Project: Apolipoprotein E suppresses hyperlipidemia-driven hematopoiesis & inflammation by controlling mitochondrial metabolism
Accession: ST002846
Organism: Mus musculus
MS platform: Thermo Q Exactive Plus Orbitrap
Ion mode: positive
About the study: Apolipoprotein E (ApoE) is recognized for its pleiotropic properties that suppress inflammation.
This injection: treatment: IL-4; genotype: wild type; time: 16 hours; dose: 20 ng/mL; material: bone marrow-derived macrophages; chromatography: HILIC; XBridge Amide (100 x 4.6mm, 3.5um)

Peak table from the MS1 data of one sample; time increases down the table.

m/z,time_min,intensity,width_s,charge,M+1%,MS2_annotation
162.9977,10.60,5.7e6,8,-,-,
266.9830,10.60,4.8e6,10,1,9,
184.9797,10.60,4.4e6,8,-,-,
348.9857,10.60,4.3e6,8,-,-,
430.9886,10.60,3.6e6,8,-,-,
512.9921,10.60,2.6e6,8,-,-,
150.0137,10.60,2.1e6,15,-,-,
594.9943,10.60,1.9e6,8,1,36,
186.9870,10.63,3.6e6,64,-,-,
350.9788,10.63,1.9e6,142,-,-,
64.0160,10.68,2.0e8,7,-,-,
64.0160,10.73,2.0e8,8,-,-,
638.0111,10.73,6.0e6,47,-,-,
64.0160,10.76,1.9e8,7,-,-,
146.0188,10.84,7.0e7,10,-,-,
260.0272,10.84,3.0e6,15,-,-,
238.0450,10.84,2.4e6,13,-,-,
342.0299,10.84,1.9e6,15,-,-,
424.0328,10.84,1.8e6,15,-,-,
517.0123,10.92,3.7e6,142,-,-,
269.0137,10.92,2.3e6,28,-,-,
802.0163,10.95,5.9e6,47,-,-,
66.3336,10.95,3.0e6,36,-,-,
707.9865,10.95,2.2e6,23,-,-,
75.4450,10.95,2.0e6,51,-,-,
268.9790,10.95,1.8e6,142,-,-,
105.9956,10.98,5.7e6,20,-,-,
292.9596,10.98,2.5e6,54,-,-,
64.0160,11.01,2.2e8,18,-,-,
105.0423,11.01,1.2e8,28,-,-,
192.0242,11.09,2.2e7,11,1,5,
214.0062,11.09,2.0e7,13,1,6,
378.0122,11.09,1.3e7,11,1,11,
460.0154,11.09,1.0e7,13,1,13,
542.0188,11.09,8.6e6,13,1,14,
148.0604,11.09,6.6e6,13,1,8,glutamic acid; C5H9NO4 [M+H]+
788.0259,11.09,4.1e6,13,1,25,
651.5168,11.09,2.8e6,15,1,14,
815.5224,11.09,2.0e6,15,2,53,
296.0091,11.11,1.9e7,13,1,8,
624.0206,11.11,7.6e6,13,1,17,
706.0233,11.11,5.9e6,13,1,19,
870.0287,11.11,3.1e6,13,1,22,
774.5198,11.11,2.5e6,13,1,15,
733.5194,11.11,2.2e6,15,2,49,
692.5179,11.11,2.0e6,13,1,15,
64.0176,11.11,1.9e6,16,-,-,
856.5233,11.11,1.8e6,13,2,53,
64.0160,11.14,2.2e8,10,-,-,
82.0263,11.14,1.9e6,83,-,-,
104.9885,11.17,2.3e6,10,-,-,
720.0138,11.20,6.8e6,44,-,-,
666.9861,11.20,2.2e6,46,-,-,
186.9874,11.22,3.9e6,15,-,-,
66.3336,11.22,2.8e6,15,-,-,
584.9831,11.22,2.7e6,11,-,-,
625.9841,11.22,2.2e6,13,-,-,
543.9819,11.22,1.8e6,11,1,22,
186.9953,11.28,4.3e8,145,1,4,
104.9923,11.28,2.6e8,54,-,-,
64.0160,11.28,2.1e8,11,-,-,
146.0188,11.28,7.5e7,25,-,-,
528.0030,11.30,5.3e6,8,1,10,
610.0046,11.30,4.6e6,8,-,-,
692.0073,11.30,3.3e6,7,-,-,
282.9777,11.30,2.7e6,8,-,-,
226.9877,11.30,2.3e6,54,-,-,
774.0102,11.30,2.2e6,7,-,-,
281.9936,11.33,1.9e7,8,1,6,
363.9965,11.33,1.1e7,8,1,9,
445.9996,11.33,7.1e6,8,1,9,
200.9746,11.33,2.8e6,8,-,-,
178.0087,11.36,5.6e7,10,1,4,
199.9906,11.36,1.8e7,11,1,4,
260.0119,11.36,1.2e7,10,1,5,
178.9928,11.36,5.7e6,10,-,-,
376.9917,11.36,3.0e6,10,1,8,
219.0353,11.36,2.2e6,10,1,5,
458.9949,11.36,1.9e6,8,-,-,
134.0448,11.39,2.3e7,8,1,4,
333.0280,11.39,6.4e6,10,1,9,
355.0098,11.39,5.2e6,10,1,9,
148.0604,11.39,3.3e6,20,1,5,glutamic acid; C5H9NO4 [M+H]+
64.0160,11.41,8.2e7,18,-,-,
90.0550,11.47,6.5e6,25,-,-,
118.0863,11.47,1.8e6,18,-,-,C5H12NO2+
310.1131,11.50,2.6e6,12,1,10,
114.0662,11.58,3.3e6,26,-,-,
128.9535,11.58,3.2e6,79,-,-,
105.0423,11.61,2.8e7,45,-,-,
83.0604,11.61,9.4e6,13,-,-,
120.9663,11.61,4.3e6,72,-,-,
249.1082,11.66,4.6e6,10,1,10,
64.0160,11.69,3.5e7,20,-,-,
83.0604,11.69,9.3e6,13,-,-,
81.0448,11.69,2.9e6,76,-,-,
219.0975,11.77,3.1e6,12,1,7,
157.1700,11.83,2.5e6,28,1,10,
309.1292,11.86,5.2e6,12,1,12,
132.1020,11.86,4.5e6,50,-,-,
